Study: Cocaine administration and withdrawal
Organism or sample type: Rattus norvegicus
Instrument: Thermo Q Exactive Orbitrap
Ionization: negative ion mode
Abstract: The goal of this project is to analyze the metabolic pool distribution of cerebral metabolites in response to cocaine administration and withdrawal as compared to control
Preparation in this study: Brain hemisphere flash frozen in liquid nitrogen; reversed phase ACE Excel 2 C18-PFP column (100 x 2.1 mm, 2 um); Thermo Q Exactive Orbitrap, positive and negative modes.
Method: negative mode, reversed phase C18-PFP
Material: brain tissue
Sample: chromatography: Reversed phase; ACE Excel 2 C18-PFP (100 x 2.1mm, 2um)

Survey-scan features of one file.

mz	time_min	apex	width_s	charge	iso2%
407.3	5.68	1.3e4	2	-	-
966.4	5.68	1.2e4	2	-	-
605.1	5.68	1.1e4	7	-	-
381.4	5.68	8.5e3	5	-	-
510.2	5.68	8.1e3	3	-	-
557.5	5.68	6.9e3	4	-	-
617.8	5.69	1.9e4	2	-	-
912.2	5.69	1.4e4	3	-	-
531.4	5.69	1.1e4	4	-	-
949.6	5.69	9.7e3	2	-	-
827.7	5.69	9.3e3	2	-	-
994.9	5.69	8.4e3	4	-	-
669.5	5.69	7.5e3	2	-	-
625.7	5.69	7.5e3	4	-	-
997.3	5.69	6.5e3	6	-	-
527.5	5.69	6.2e3	3	-	-
763.7	5.69	5.7e3	8	-	-
594.1	5.70	2.1e4	3	-	-
745.5	5.70	2.0e4	5	-	-
256.3	5.70	1.9e4	7	-	-
806.6	5.70	1.6e4	5	-	-
658.5	5.70	1.5e4	3	-	-
828.3	5.70	1.2e4	10	-	-
797.9	5.70	1.2e4	9	-	-
655.5	5.70	9.7e3	6	-	-
614.7	5.70	7.8e3	2	-	-
609.6	5.70	7.5e3	3	-	-
666.7	5.70	7.5e3	3	-	-
848.7	5.70	7.4e3	2	-	-
842.1	5.70	7.2e3	3	-	-
907.4	5.70	6.4e3	4	-	-
962.4	5.70	6.1e3	3	-	-
943.4	5.70	1.4e4	3	-	-
985.4	5.70	1.2e4	3	-	-
964.8	5.70	9.9e3	3	-	-
529.3	5.70	8.9e3	3	-	-
850.7	5.70	8.7e3	5	-	-
802.1	5.70	8.2e3	3	-	-
710.5	5.70	6.7e3	3	-	-
264.2	5.70	6.6e3	3	-	-
866.6	5.70	6.5e3	5	-	-
858.1	5.70	6.2e3	4	-	-
433.4	5.70	6.1e3	4	-	-
905.2	5.71	2.4e4	4	-	-
836.6	5.71	2.2e4	11	-	-
409.4	5.71	2.1e4	8	-	-
580.1	5.71	1.8e4	3	-	-
970.4	5.71	1.2e4	3	-	-
919.4	5.71	9.4e3	2	-	-
954.3	5.71	8.8e3	4	-	-
707.4	5.71	8.8e3	7	-	-
975.6	5.71	8.1e3	3	-	-
977.1	5.71	7.9e3	2	-	-
792.3	5.71	7.4e3	3	-	-
373.0	5.71	7.3e3	5	-	-
969.1	5.71	6.8e3	3	-	-
735.6	5.71	6.7e3	6	-	-
411.4	5.71	6.0e3	10	-	-
251.2	5.72	2.1e4	4	-	-
965.6	5.72	1.4e4	4	-	-
685.7	5.72	1.1e4	3	-	-
245.2	5.72	1.1e4	2	-	-
672.1	5.72	1.1e4	5	-	-
802.4	5.72	1.0e4	6	1	-
845.9	5.72	9.7e3	2	-	-
443.2	5.72	7.7e3	2	-	-
752.6	5.72	7.1e3	4	-	-
869.2	5.72	6.2e3	4	-	-
829.7	5.72	5.7e3	3	-	-
667.4	5.73	2.4e4	2	-	-
173.0	5.73	1.7e4	8	-	-
917.4	5.73	1.7e4	3	-	-
335.4	5.73	1.5e4	3	-	-
986.5	5.73	1.5e4	3	-	-
680.5	5.73	1.1e4	2	-	-
819.0	5.73	9.6e3	3	-	-
941.8	5.73	8.9e3	6	-	-
854.5	5.73	8.8e3	6	-	-
681.6	5.73	8.7e3	5	-	-
691.1	5.73	8.6e3	2	-	-
747.6	5.73	6.8e3	12	-	-
812.7	5.73	6.4e3	2	-	-
587.0	5.73	6.0e3	4	-	-
682.1	5.73	1.1e4	4	-	-
546.3	5.73	8.9e3	2	-	-
421.3	5.73	8.3e3	2	-	-
698.9	5.73	8.0e3	3	-	-
708.2	5.73	8.0e3	6	-	-
809.1	5.73	6.9e3	5	-	-
532.4	5.73	6.8e3	8	-	-
543.9	5.74	3.6e4	2	-	-
500.3	5.74	1.3e4	3	-	-
829.2	5.74	7.8e3	7	-	-
813.5	5.74	7.7e3	4	-	-
384.3	5.74	6.4e3	5	-	-
536.4	5.75	2.5e4	3	-	-
687.0	5.75	1.9e4	3	-	-
657.4	5.75	1.4e4	3	-	-
395.5	5.75	1.3e4	6	-	-
719.6	5.75	1.3e4	4	1	-
